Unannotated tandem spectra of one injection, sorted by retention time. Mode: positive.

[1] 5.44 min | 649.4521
115.0556  4
120.0505  9
129.0710  4
147.0476  5
169.1096  6
195.0937  5
197.1088  5
226.0962  6
235.1017  4
244.1111  28
245.1138  6
266.1106  5
278.1348  6
296.1489  6
310.2022  6
331.1490  8
363.1650  7
410.1944  4
428.2087  9
429.2055  5
628.2941  7
649.4489  100

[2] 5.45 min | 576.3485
70.0257  9
86.0603  9
110.0392  55
116.0399  22
129.0732  5
138.0373  12
178.1098  36
183.1267  68
184.1301  10
206.1078  7
211.1243  69
212.1260  9
223.1360  100
224.1391  17
229.1386  14
251.1328  82
252.1369  16
326.1948  24
327.1973  8
330.1812  5
461.2784  5
576.3435  12

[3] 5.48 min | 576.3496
70.0256  5
110.0393  52
116.0398  22
138.0372  11
178.1106  24
183.1267  79
184.1286  11
206.1094  5
211.1238  70
212.1281  12
223.1362  100
224.1380  16
229.1346  16
234.1084  5
251.1333  83
252.1336  11
326.1955  36
327.1979  7
330.1755  5
461.2801  11
573.3093  5
576.3483  13

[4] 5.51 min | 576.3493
70.0253  7
110.0389  42
111.0414  5
116.0402  15
138.0380  14
178.1101  32
179.1129  4
183.1261  84
184.1293  8
211.1238  73
212.1273  10
223.1359  100
224.1395  16
229.1341  15
251.1330  66
252.1348  12
266.1048  5
324.2184  4
326.1983  27
327.2001  8
461.2819  14
576.3492  5

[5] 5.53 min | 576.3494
70.0259  8
110.0394  41
111.0424  6
116.0401  16
138.0385  11
178.1109  25
183.1258  62
184.1302  9
206.1090  7
211.1244  85
212.1292  12
223.1358  100
224.1372  14
229.1373  9
251.1327  56
252.1385  12
324.2144  4
326.1958  24
439.2841  6
461.2794  7
576.3522  11

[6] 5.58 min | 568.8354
70.0266  9
86.0608  7
115.0576  7
129.0757  9
133.0319  9
171.0547  8
183.1270  6
195.0673  6
211.1225  7
213.0676  26
214.9492  9
226.0983  20
229.1362  10
230.0946  100
231.0979  12
299.2321  5
339.1920  13
340.1971  7
468.2377  25
469.2445  10
566.3758  6
567.2841  6

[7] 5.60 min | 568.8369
70.0263  5
84.0446  6
86.0618  6
129.0728  7
169.1085  5
197.1044  6
213.0662  6
226.1009  18
230.0961  100
231.0807  12
339.1898  13
468.2382  35
469.2344  7
566.3604  5
567.3101  6

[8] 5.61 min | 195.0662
83.0247  10
109.0063  4
110.0396  27
123.0130  20
138.0381  100
139.0400  6
195.0660  23

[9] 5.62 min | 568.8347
70.0258  9
129.0737  7
133.0307  9
213.0667  10
226.1008  22
228.9670  6
230.0947  100
231.0984  8
238.2358  5
243.1148  9
327.2259  5
339.1907  9
422.2408  5
440.2508  7
468.2392  18
538.3671  5
553.3509  6
567.3219  6

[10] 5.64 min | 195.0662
83.0237  10
109.0073  7
110.0391  28
123.0132  15
138.0380  100
139.0423  4
195.0657  22

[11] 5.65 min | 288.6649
70.0267  14
83.0244  5
110.0393  100
116.0394  36
178.1108  36
179.1140  6
206.1082  5
223.1355  55
224.1396  9
251.1342  22

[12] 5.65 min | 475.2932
104.9579  10
171.0524  4
229.1324  8
251.0296  100
252.0331  16
307.0956  77
308.0988  20
363.1628  51
364.1657  15

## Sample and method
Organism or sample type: Paenibacillus
Instrument: impact HD
Sample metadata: medium: BHI; material: bacterial culture extract; treatment: coffee extract; time: 48 h
Data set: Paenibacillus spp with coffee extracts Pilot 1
